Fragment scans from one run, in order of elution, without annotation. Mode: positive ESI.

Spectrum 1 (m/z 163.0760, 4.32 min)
136.046 0.08
105.035 1.00

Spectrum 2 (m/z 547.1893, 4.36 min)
545.111 0.02
540.631 0.02
511.318 0.02
509.187 0.01
482.978 0.02
365.137 0.01
339.118 0.02
339.082 0.02
338.108 0.21
337.693 0.01
337.103 1.00
337.005 0.03
319.882 0.02
288.961 0.01
261.100 0.03
235.105 0.02
233.075 0.12
233.023 0.01
232.991 0.02
203.067 0.02
185.110 0.02
133.072 0.02

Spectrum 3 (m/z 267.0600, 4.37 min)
265.212 0.35
265.131 1.00
254.120 0.63
251.201 0.68
251.084 0.32
249.139 0.50
231.212 0.75
178.934 0.25
172.999 0.57
155.046 0.15
127.106 0.90

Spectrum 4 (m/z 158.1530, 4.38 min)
141.081 0.54
137.903 0.76
121.922 0.19
102.098 0.45
97.072 1.00

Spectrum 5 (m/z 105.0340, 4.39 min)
105.151 0.05
105.035 1.00

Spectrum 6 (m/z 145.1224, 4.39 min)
145.227 0.06
145.125 1.00
145.087 0.20
145.032 0.28

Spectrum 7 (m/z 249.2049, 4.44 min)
215.026 0.57
194.122 0.20
115.114 1.00
95.092 0.34

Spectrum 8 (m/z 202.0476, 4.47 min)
202.047 1.00
183.084 0.12
146.964 0.26
109.023 0.13
105.026 0.16
87.049 0.16
83.085 0.12

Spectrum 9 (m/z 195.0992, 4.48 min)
195.172 0.10
195.141 0.17
195.100 1.00
194.113 0.24

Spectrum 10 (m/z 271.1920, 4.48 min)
248.024 0.41
247.086 0.79
229.200 0.41
217.116 0.76
211.199 0.37
211.091 0.67
189.162 0.54
168.109 0.75
155.113 1.00
152.156 0.51

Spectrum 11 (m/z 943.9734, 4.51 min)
784.232 0.27
771.316 0.16
751.449 0.27
666.449 0.22
634.288 0.26
624.784 0.46
539.086 0.60
458.159 0.34
456.838 0.22
399.781 0.37
371.185 0.21
370.656 0.43
365.152 0.48
338.113 0.38
337.106 0.31
336.026 0.44
334.880 0.35
289.822 0.18
277.147 0.27
262.029 0.27
246.112 0.25
233.071 1.00

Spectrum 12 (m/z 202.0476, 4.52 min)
175.037 1.00
147.087 0.64
107.082 0.98
98.051 0.98
87.032 0.77

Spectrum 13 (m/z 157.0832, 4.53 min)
157.083 1.00
95.052 0.17

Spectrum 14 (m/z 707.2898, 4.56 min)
705.106 0.05
689.056 0.06
641.031 0.06
579.138 0.07
516.256 0.05
511.092 0.09
455.876 0.07
377.077 0.07
367.142 0.07
366.142 0.34
366.085 0.10
365.133 1.00
365.010 0.05
337.111 0.07
308.744 0.06
296.146 0.06
255.141 0.07
224.136 0.09
209.130 0.07
161.099 0.09
154.088 0.10
142.093 0.07

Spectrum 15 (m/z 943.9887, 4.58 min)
896.446 0.42
690.034 0.42
602.964 0.48
578.335 0.52
572.800 0.72
549.190 0.49
536.928 0.34
481.031 0.61
459.297 0.83
459.229 0.82
368.942 0.42
365.117 0.68
337.113 0.48
337.023 0.58
335.181 0.92
302.835 0.66
279.173 0.46
265.065 0.73
233.076 1.00
231.136 0.65
223.102 0.90
167.090 0.68

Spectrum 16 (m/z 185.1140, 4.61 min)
185.116 1.00
181.135 0.12
181.039 0.13
163.105 0.19
161.981 0.21
139.104 0.12

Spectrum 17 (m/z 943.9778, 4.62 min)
893.727 0.55
841.718 0.60
834.573 0.52
739.553 0.42
735.903 0.53
714.877 0.58
690.675 0.47
658.964 0.67
632.052 0.80
407.755 0.83
397.051 0.73
392.988 0.88
359.166 0.68
338.116 0.40
337.092 0.75
315.091 0.52
292.832 0.50
283.151 0.92
261.157 0.67
233.017 1.00
217.060 0.83
196.868 0.80

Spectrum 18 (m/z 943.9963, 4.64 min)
940.950 0.44
734.847 0.51
724.855 0.27
665.314 0.37
622.938 0.27
612.936 0.39
517.224 0.37
460.894 0.50
440.875 0.41
436.668 0.44
421.132 0.57
403.314 0.39
398.878 0.52
338.104 0.96
337.099 1.00
306.773 0.60
287.153 0.41
268.155 0.45
242.111 0.62
197.134 0.51
178.077 0.50
91.050 0.67

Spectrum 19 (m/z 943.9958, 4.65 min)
943.999 1.00
887.469 0.05
849.034 0.08
782.147 0.06
776.924 0.05
706.965 0.05
683.059 0.10
657.899 0.09
639.092 0.08
637.842 0.08
602.995 0.05
540.596 0.07
494.960 0.10
483.012 0.05
425.182 0.11
365.137 0.12
338.119 0.08
337.102 0.14
317.068 0.12
233.084 0.24

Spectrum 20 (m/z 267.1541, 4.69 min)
257.077 0.95
249.182 1.00
248.247 0.41
245.048 0.40
215.018 0.71
197.020 0.59
84.964 0.13

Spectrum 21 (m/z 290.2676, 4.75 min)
290.268 1.00
283.027 0.07
273.175 0.03
247.059 0.13
242.251 0.21
242.212 0.12
215.024 0.05
211.008 0.11
206.989 0.05
107.072 0.08

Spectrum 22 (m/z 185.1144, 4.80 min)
185.114 1.00
181.055 0.23
179.973 0.23
170.044 0.05
168.062 0.06
164.109 0.11
163.121 0.30
160.985 0.12
145.106 0.26
127.090 0.21
125.074 0.17
105.046 0.30

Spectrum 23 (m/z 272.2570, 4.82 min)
255.892 0.17
255.241 0.24
254.242 1.00
247.083 0.22
229.073 0.28
228.977 0.29
163.011 0.24
139.921 0.09
139.132 0.26
121.102 0.25

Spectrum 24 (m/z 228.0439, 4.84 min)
228.044 1.00
211.096 0.15
150.071 0.15
149.053 0.11
149.035 0.12
105.034 0.05

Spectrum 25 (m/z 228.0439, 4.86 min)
228.042 1.00
212.107 0.16
211.101 0.23
209.149 0.14
173.127 0.07

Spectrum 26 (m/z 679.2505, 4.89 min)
677.317 0.01
677.248 0.02
367.144 0.06
366.134 0.23
366.074 0.03
365.905 0.01
365.135 1.00
364.986 0.02
364.873 0.01
339.109 0.02
338.103 0.09
338.014 0.01
337.103 0.68
310.145 0.02
298.178 0.02
274.097 0.02
263.086 0.02
261.019 0.02
246.113 0.01
243.095 0.03
233.066 0.01
107.120 0.02

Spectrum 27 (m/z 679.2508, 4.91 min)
677.487 0.02
677.373 0.01
557.082 0.02
421.122 0.01
379.021 0.02
368.110 0.02
367.147 0.08
367.108 0.03
366.132 0.15
366.072 0.05
365.134 1.00
364.180 0.02
339.101 0.03
338.101 0.15
338.052 0.03
337.105 0.65
337.042 0.03
337.004 0.02
317.091 0.02
308.742 0.02
261.018 0.01
164.089 0.02

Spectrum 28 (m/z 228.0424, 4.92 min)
228.046 1.00
212.096 0.14
211.148 0.10
209.190 0.13
209.151 0.08
149.060 0.22
149.030 0.07
145.128 0.12
136.110 0.09
127.143 0.08
105.032 0.03

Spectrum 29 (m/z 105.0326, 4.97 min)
105.071 0.12
105.036 1.00
104.995 0.30

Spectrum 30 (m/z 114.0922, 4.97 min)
114.092 1.00
97.068 0.10

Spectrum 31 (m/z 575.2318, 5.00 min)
572.298 0.06
513.351 0.06
445.037 0.05
435.067 0.05
367.150 0.09
366.134 0.20
366.097 0.08
366.066 0.05
365.993 0.08
365.136 0.90
365.068 0.06
365.025 0.11
363.977 0.07
338.103 0.18
337.102 1.00
263.095 0.05
261.113 0.39
261.077 0.07
234.085 0.05
233.084 0.17
233.038 0.09
230.151 0.08

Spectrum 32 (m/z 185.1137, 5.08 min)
185.114 1.00
183.044 0.05
169.084 0.21
163.119 0.49
122.153 0.07
98.968 0.24

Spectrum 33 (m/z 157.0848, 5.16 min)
157.087 1.00
143.983 0.17
127.100 0.06
111.083 0.17

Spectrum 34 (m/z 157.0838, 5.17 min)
138.126 0.43
133.931 1.00
113.971 0.49
110.102 0.54
74.930 0.82

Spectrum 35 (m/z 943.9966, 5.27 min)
928.058 0.46
925.915 0.75
856.787 0.41
821.200 0.52
787.057 0.62
775.072 0.89
679.122 0.46
665.699 0.57
625.070 0.70
600.788 0.54
500.779 0.66
498.526 0.34
498.217 0.66
481.278 0.71
474.778 0.59
424.682 0.54
369.252 0.46
338.101 0.57
337.104 0.61
261.113 0.64
251.124 0.68
133.108 1.00

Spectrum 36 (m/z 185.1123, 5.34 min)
164.113 0.90
162.006 1.00
143.076 0.44
118.893 0.25

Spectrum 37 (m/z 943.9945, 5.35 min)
943.984 1.00
940.057 0.22
928.363 0.09
908.080 0.14
858.987 0.19
852.969 0.23
788.896 0.05
692.866 0.08
650.510 0.05
622.843 0.15
617.073 0.12
593.637 0.08
564.687 0.22
408.004 0.14
365.118 0.21
335.188 0.14
267.161 0.20

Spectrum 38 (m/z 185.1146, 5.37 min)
185.113 1.00
166.113 0.14
163.009 0.09
160.974 0.10
154.932 0.04
101.029 0.11
97.993 0.14

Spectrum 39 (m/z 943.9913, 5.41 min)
943.998 1.00
909.047 0.07
902.983 0.10
822.875 0.13
721.520 0.10
720.863 0.12
685.216 0.10
678.445 0.08
633.945 0.08
604.810 0.11
570.159 0.07
566.028 0.10
562.940 0.07
486.827 0.16
453.164 0.09
366.039 0.12
357.189 0.07
341.168 0.17
338.930 0.11
275.069 0.12
233.071 0.11
198.862 0.09

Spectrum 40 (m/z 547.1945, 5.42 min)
499.214 0.02
491.035 0.01
413.225 0.01
407.043 0.03
378.754 0.01
367.108 0.01
352.977 0.01
340.111 0.02
339.104 0.01
338.108 0.18
338.030 0.02
337.103 1.00
337.030 0.02
336.918 0.01
291.840 0.02
257.097 0.02
234.076 0.01
233.078 0.21
233.043 0.06
227.135 0.02
200.988 0.02
127.077 0.01

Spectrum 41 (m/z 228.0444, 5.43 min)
228.044 1.00
212.101 0.32
212.076 0.12
211.079 0.06
191.179 0.05
181.051 0.12
167.145 0.08
155.088 0.08
150.062 0.16
149.055 0.29
135.114 0.07
127.108 0.11
123.046 0.11
115.084 0.17
90.066 0.10

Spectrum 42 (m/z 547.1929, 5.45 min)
529.257 0.02
512.138 0.02
492.250 0.01
485.270 0.01
420.191 0.03
413.950 0.02
366.154 0.02
355.206 0.02
342.819 0.01
339.104 0.02
339.031 0.01
338.106 0.27
337.099 1.00
298.146 0.02
264.136 0.02
235.796 0.02
234.083 0.02
233.078 0.24
233.046 0.03
217.046 0.02
211.039 0.02
201.054 0.01

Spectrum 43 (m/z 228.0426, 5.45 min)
228.041 1.00
211.110 0.15
149.055 0.44
149.028 0.21
123.080 0.12
105.027 0.13

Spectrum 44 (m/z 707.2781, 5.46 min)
704.023 0.04
668.711 0.03
659.608 0.03
631.103 0.04
544.170 0.03
414.018 0.05
406.869 0.03
395.065 0.03
367.150 0.03
366.127 0.16
365.195 0.03
365.135 1.00
365.075 0.13
365.031 0.07
364.978 0.04
357.053 0.03
337.108 0.07
337.067 0.04
319.205 0.05
275.126 0.05
180.952 0.05
145.016 0.05

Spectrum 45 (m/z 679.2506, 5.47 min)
435.079 0.01
406.175 0.02
367.143 0.04
366.348 0.01
366.140 0.20
366.074 0.04
365.299 0.02
365.134 1.00
365.018 0.02
364.959 0.02
341.090 0.01
339.113 0.02
338.281 0.02
338.110 0.15
338.088 0.09
338.038 0.02
337.365 0.01
337.101 0.48
317.295 0.02
282.792 0.01
243.084 0.02
233.065 0.01

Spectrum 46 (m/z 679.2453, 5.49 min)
504.961 0.02
445.191 0.01
367.170 0.01
367.141 0.03
366.279 0.01
366.238 0.02
366.139 0.19
366.045 0.01
365.232 0.01
365.136 1.00
363.834 0.01
339.111 0.02
338.111 0.15
338.035 0.02
337.103 0.52
337.008 0.01
336.971 0.01
326.249 0.01
314.933 0.01
281.127 0.02
243.097 0.02
236.185 0.01

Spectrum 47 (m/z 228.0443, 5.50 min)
228.047 1.00
212.112 0.12
212.058 0.06
211.089 0.23
209.181 0.12
186.031 0.08
183.177 0.03
174.043 0.11
149.058 0.47
111.076 0.13
107.077 0.08
105.028 0.13
105.007 0.10

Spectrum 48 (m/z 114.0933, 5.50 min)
114.093 1.00
114.065 0.10
113.967 0.19
112.961 0.04

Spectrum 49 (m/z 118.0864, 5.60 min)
118.086 1.00
91.057 0.11

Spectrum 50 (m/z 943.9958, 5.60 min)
929.125 0.53
913.052 0.40
746.059 0.53
722.491 1.00
706.889 0.53
627.696 0.57
545.327 0.67
516.255 0.30
444.891 0.58
395.037 0.22
394.988 0.78
332.769 0.92
297.235 0.65
287.841 0.33
282.757 0.32
234.067 0.80

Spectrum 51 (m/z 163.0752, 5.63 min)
163.073 1.00
105.033 0.09
104.987 0.09
96.031 0.06

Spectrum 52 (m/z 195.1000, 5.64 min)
195.103 1.00
176.118 0.23
168.115 0.29
132.881 0.08
80.949 0.34

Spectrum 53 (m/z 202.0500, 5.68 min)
202.047 1.00
178.996 0.05
174.057 0.26
173.049 0.11

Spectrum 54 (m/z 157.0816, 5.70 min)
157.082 1.00

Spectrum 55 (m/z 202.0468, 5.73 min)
202.049 1.00
185.021 0.17
178.995 0.11
161.074 0.18
150.008 0.17
127.077 0.15
116.022 0.14

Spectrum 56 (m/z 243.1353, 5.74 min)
243.136 1.00
236.103 0.06
234.865 0.08
215.055 0.09
203.019 0.22
154.991 0.09
149.104 0.12
113.943 0.08
85.102 0.09

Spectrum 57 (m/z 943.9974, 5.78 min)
943.989 1.00
941.097 0.06
847.091 0.05
739.002 0.06
709.019 0.06
683.322 0.05
627.199 0.04
626.784 0.05
621.282 0.07
598.935 0.04
598.622 0.04
593.219 0.06
540.623 0.05
457.258 0.07
422.053 0.12
404.062 0.04
328.935 0.06
274.146 0.08
252.908 0.07
237.073 0.09
223.121 0.09
156.174 0.08

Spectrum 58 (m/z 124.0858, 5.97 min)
124.082 1.00
107.062 0.23

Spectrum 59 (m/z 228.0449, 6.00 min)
211.102 0.63
181.050 0.54
149.055 0.58
105.025 1.00

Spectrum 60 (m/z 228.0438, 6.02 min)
228.044 1.00
208.003 0.07
149.060 0.26
131.080 0.13

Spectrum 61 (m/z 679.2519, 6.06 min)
677.396 0.01
621.143 0.01
477.325 0.01
442.966 0.01
367.163 0.02
367.129 0.05
366.139 0.17
366.087 0.03
365.136 1.00
365.023 0.02
339.117 0.03
338.098 0.09
337.759 0.01
337.103 0.55
334.975 0.01
324.773 0.01
261.078 0.01
254.819 0.01
251.140 0.01
227.171 0.01

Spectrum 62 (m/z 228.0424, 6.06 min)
228.045 1.00
211.095 0.16
209.066 0.08
169.115 0.05
149.060 0.11
147.148 0.02

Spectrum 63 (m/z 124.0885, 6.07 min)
124.443 0.09
124.087 1.00
123.048 0.06

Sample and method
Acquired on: maXis
Run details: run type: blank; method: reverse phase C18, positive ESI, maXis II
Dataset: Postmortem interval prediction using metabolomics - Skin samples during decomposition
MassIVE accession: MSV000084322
